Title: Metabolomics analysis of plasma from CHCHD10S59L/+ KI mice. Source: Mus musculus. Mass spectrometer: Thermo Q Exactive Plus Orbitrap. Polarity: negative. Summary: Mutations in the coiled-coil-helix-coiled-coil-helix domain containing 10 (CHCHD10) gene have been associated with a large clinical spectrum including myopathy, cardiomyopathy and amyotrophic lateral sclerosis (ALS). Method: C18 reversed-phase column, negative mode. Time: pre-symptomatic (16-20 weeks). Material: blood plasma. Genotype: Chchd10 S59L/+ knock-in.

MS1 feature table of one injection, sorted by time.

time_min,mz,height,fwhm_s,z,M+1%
1.73,286.993,2.1e5,33,-,-
1.74,99.924,5.8e5,1,-,-
1.75,235.072,1.8e5,4,1,23
1.75,283.995,1.8e5,28,-,-
1.76,178.017,6.6e5,10,1,8
1.76,362.051,2.5e5,10,-,-
1.76,144.066,1.8e5,6,-,-
1.76,99.924,5.7e5,2,-,-
1.76,348.899,2.3e5,5,-,-
1.77,356.112,3.4e5,5,1,13
1.77,331.996,2.8e5,46,-,-
1.77,162.838,2.2e5,214,-,-
1.77,307.178,2.0e5,3,-,-
1.77,350.895,1.8e5,5,-,-
1.77,277.771,1.8e5,12,-,-
1.77,173.081,1.7e5,7,-,-
1.77,460.923,6.1e5,13,-,-
1.77,118.926,4.2e5,3,-,-
1.77,356.007,3.0e5,14,-,-
1.77,287.982,2.5e5,5,-,-
1.77,104.927,1.9e5,73,-,-
1.78,411.983,1.5e5,8,-,-
1.78,290.089,3.1e5,9,-,-
1.79,279.767,1.8e5,12,-,-
1.79,201.802,2.9e5,20,-,-
1.79,160.841,2.6e5,8,-,-
1.79,89.031,1.5e5,2,-,-
1.80,114.933,7.3e5,6,-,-
1.80,215.886,2.3e5,12,-,-
1.81,215.868,2.0e5,10,-,-
1.82,216.099,2.2e5,5,-,-
1.83,118.926,4.1e5,2,-,-
1.83,426.023,1.7e5,34,-,-
1.83,259.817,2.2e5,61,-,-
1.83,311.050,1.8e5,5,-,-
1.83,205.035,3.6e5,7,-,-
1.84,403.904,8.0e5,4,1,14
1.84,281.036,7.8e5,5,-,-
1.84,257.819,6.5e5,68,-,-
1.84,255.822,6.2e5,76,-,-
1.84,341.040,1.7e5,5,-,-
1.84,110.024,3.2e5,5,-,-
1.85,387.985,9.0e5,5,-,-
1.85,377.956,2.1e5,4,-,-
1.85,114.933,7.5e5,9,-,-
1.85,147.029,4.2e5,6,-,-
1.85,152.034,1.5e5,5,-,-
1.86,405.901,8.0e5,4,1,13
1.86,333.095,6.2e5,5,1,15
1.86,367.928,4.9e5,4,1,12
1.86,118.926,4.3e5,3,-,-
1.86,342.120,2.2e5,6,-,-
1.86,99.925,6.0e5,13,-,-
1.86,393.941,4.3e5,5,-,-
1.86,111.019,4.0e5,6,-,-
1.86,160.841,2.2e5,204,-,-
1.86,342.988,2.0e5,4,-,-
1.86,193.815,1.6e5,13,-,-
1.87,360.999,2.0e5,5,1,17
1.87,200.056,3.1e5,5,1,10
1.87,558.065,3.7e5,17,1,25
1.87,124.006,1.8e5,32,-,-
1.88,383.115,1.4e5,3,-,-
1.89,144.923,6.2e5,10,-,-
1.89,162.893,2.4e5,266,-,-
1.89,224.023,5.3e5,10,1,10
1.89,400.021,1.5e5,3,-,-
1.90,347.110,4.5e5,2,1,16
1.90,118.926,3.8e5,3,-,-
1.91,96.949,1.7e5,1,-,-
1.91,171.027,3.3e5,4,-,-
1.91,259.999,7.5e5,3,1,8
1.91,237.934,5.5e5,4,1,8
1.91,59.012,3.2e5,4,-,-
1.91,232.998,2.8e5,4,-,-
1.91,202.965,2.4e5,5,-,-
1.91,245.967,1.9e5,4,-,-
1.92,185.962,2.1e5,4,-,-
1.92,364.890,1.8e5,5,-,-
1.93,245.983,2.9e5,4,-,-
1.93,222.989,2.0e5,4,-,-
1.94,87.007,5.5e5,350,-,-
1.95,153.868,1.7e5,24,-,-
1.96,118.926,3.2e5,2,-,-
1.97,142.050,6.8e5,5,1,8
1.98,98.963,4.0e5,21,-,-
1.98,664.057,2.8e5,6,-,-
1.98,100.039,1.7e5,5,-,-
1.99,231.015,2.2e5,10,-,-
1.99,118.926,3.4e5,2,-,-
2.00,295.005,1.8e5,21,-,-
2.01,99.924,4.9e5,2,-,-
2.01,129.018,3.7e5,8,-,-
2.01,235.072,1.7e5,5,-,-
2.01,118.926,3.5e5,5,-,-
2.02,709.113,4.0e5,6,-,-
2.03,98.963,4.4e5,8,-,-
2.03,130.050,7.3e5,5,-,-
2.03,85.028,1.6e5,8,-,-
2.03,173.008,1.8e5,7,-,-
